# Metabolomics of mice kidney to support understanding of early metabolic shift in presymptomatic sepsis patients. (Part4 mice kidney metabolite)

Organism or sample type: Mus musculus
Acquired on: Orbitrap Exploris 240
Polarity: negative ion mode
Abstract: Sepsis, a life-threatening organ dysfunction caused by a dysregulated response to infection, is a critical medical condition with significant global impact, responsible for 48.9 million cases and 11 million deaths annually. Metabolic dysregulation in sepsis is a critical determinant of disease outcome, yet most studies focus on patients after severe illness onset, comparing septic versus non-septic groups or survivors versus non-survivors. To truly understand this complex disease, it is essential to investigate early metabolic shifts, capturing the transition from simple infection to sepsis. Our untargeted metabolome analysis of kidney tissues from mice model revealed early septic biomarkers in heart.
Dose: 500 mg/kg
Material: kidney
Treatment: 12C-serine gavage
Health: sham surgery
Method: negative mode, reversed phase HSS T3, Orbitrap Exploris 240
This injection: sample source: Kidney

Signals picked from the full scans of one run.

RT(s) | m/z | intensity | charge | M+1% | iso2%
395 | 654.335 | 3.5e5 | 2 | 81 | -
395 | 599.198 | 2.4e5 | - | - | -
395 | 444.196 | 2.4e5 | - | - | -
395 | 521.181 | 1.6e5 | - | - | -
395 | 548.200 | 1.3e5 | - | - | -
395 | 663.811 | 8.9e4 | - | - | -
395 | 874.425 | 8.6e4 | - | - | -
396 | 431.215 | 2.3e5 | - | - | -
396 | 571.314 | 2.2e5 | - | - | -
396 | 692.399 | 1.9e5 | 1 | 33 | -
396 | 546.330 | 1.5e5 | - | - | -
396 | 375.171 | 1.4e5 | - | - | -
396 | 422.193 | 1.4e5 | - | - | -
396 | 574.382 | 1.3e5 | - | - | -
396 | 368.036 | 1.0e5 | - | - | -
396 | 417.218 | 8.5e4 | - | - | -
396 | 767.340 | 8.0e4 | - | - | -
396 | 359.141 | 5.9e4 | - | - | -
396 | 328.149 | 5.3e4 | - | - | -
396 | 544.372 | 4.0e5 | - | - | -
396 | 458.212 | 3.6e5 | 1 | 23 | -
396 | 357.164 | 3.5e5 | 1 | 17 | -
396 | 380.196 | 3.2e5 | - | - | -
396 | 343.096 | 2.9e5 | 1 | 18 | 37
396 | 576.238 | 2.3e5 | 1 | 36 | -
396 | 311.159 | 2.3e5 | - | - | -
396 | 333.068 | 1.8e5 | - | - | -
396 | 414.186 | 1.7e5 | - | - | -
396 | 379.146 | 1.2e5 | - | - | -
396 | 386.099 | 1.1e5 | - | - | -
396 | 415.220 | 1.1e5 | - | - | -
396 | 384.099 | 9.8e4 | - | - | -
396 | 369.044 | 9.8e4 | - | - | -
396 | 470.310 | 9.7e4 | - | - | -
396 | 279.148 | 9.0e4 | - | - | -
396 | 342.088 | 8.7e4 | - | - | -
396 | 411.083 | 8.6e4 | - | - | -
396 | 406.198 | 8.6e4 | - | - | -
396 | 371.041 | 6.7e4 | - | - | -
396 | 370.033 | 6.6e4 | - | - | -
396 | 873.968 | 6.4e4 | - | - | -
396 | 489.027 | 6.1e4 | - | - | -
396 | 372.099 | 5.8e4 | - | - | -
396 | 739.447 | 5.7e4 | - | - | -
397 | 286.177 | 4.2e5 | 1 | 14 | -
397 | 102.949 | 3.3e5 | - | - | -
397 | 710.854 | 2.4e5 | 2 | 76 | -
397 | 390.224 | 2.1e5 | - | - | -
397 | 444.226 | 1.7e5 | - | - | -
397 | 366.146 | 1.5e5 | - | - | -
397 | 392.219 | 1.3e5 | - | - | -
397 | 344.219 | 1.2e5 | - | - | -
397 | 578.356 | 1.2e5 | - | - | -
397 | 392.183 | 1.1e5 | - | - | -
397 | 580.230 | 9.9e4 | - | - | -
397 | 382.192 | 9.1e4 | - | - | -
397 | 334.178 | 8.6e4 | - | - | -
397 | 695.792 | 8.3e4 | - | - | -
397 | 667.284 | 8.2e4 | - | - | -
397 | 847.421 | 7.4e4 | - | - | -
397 | 400.170 | 7.1e4 | - | - | -
397 | 380.182 | 7.0e4 | - | - | -
397 | 370.154 | 6.7e4 | - | - | -
397 | 710.333 | 5.8e4 | - | - | -
397 | 453.212 | 5.5e4 | - | - | -
397 | 607.248 | 5.4e4 | - | - | -
397 | 714.880 | 3.2e5 | 2 | 79 | -
397 | 725.316 | 2.5e5 | 2 | 81 | -
397 | 792.906 | 1.9e5 | 2 | 69 | -
397 | 615.409 | 1.3e5 | - | - | -
397 | 485.259 | 1.2e5 | - | - | -
397 | 501.218 | 1.2e5 | - | - | -
397 | 387.225 | 1.1e5 | - | - | -
397 | 824.489 | 9.3e4 | - | - | -
397 | 189.113 | 9.3e4 | - | - | -
397 | 423.201 | 7.6e4 | - | - | -
397 | 486.258 | 7.0e4 | - | - | -
398 | 715.436 | 4.4e5 | 1 | 39 | -
398 | 783.424 | 4.2e5 | 1 | 40 | -
398 | 669.431 | 4.1e5 | 1 | 34 | -
398 | 485.223 | 4.1e5 | 1 | 21 | -
398 | 333.113 | 3.8e5 | - | - | -
398 | 732.427 | 3.5e5 | - | - | -
398 | 407.206 | 3.0e5 | 1 | 19 | 37
398 | 417.236 | 2.3e5 | - | - | -
398 | 371.230 | 2.1e5 | 1 | 17 | -
398 | 434.226 | 1.6e5 | - | - | -
398 | 608.213 | 1.6e5 | - | - | -
398 | 728.414 | 1.5e5 | - | - | -
398 | 431.251 | 1.4e5 | - | - | -
398 | 572.236 | 1.3e5 | - | - | -
398 | 601.320 | 1.3e5 | - | - | -
398 | 74.025 | 9.0e4 | - | - | -
398 | 804.879 | 8.9e4 | - | - | -
398 | 447.105 | 8.7e4 | - | - | -
398 | 348.193 | 8.5e4 | - | - | -
398 | 436.245 | 7.1e4 | - | - | -
398 | 185.082 | 5.9e4 | - | - | -
398 | 203.092 | 5.3e4 | - | - | -
399 | 489.124 | 3.8e5 | 1 | 24 | -
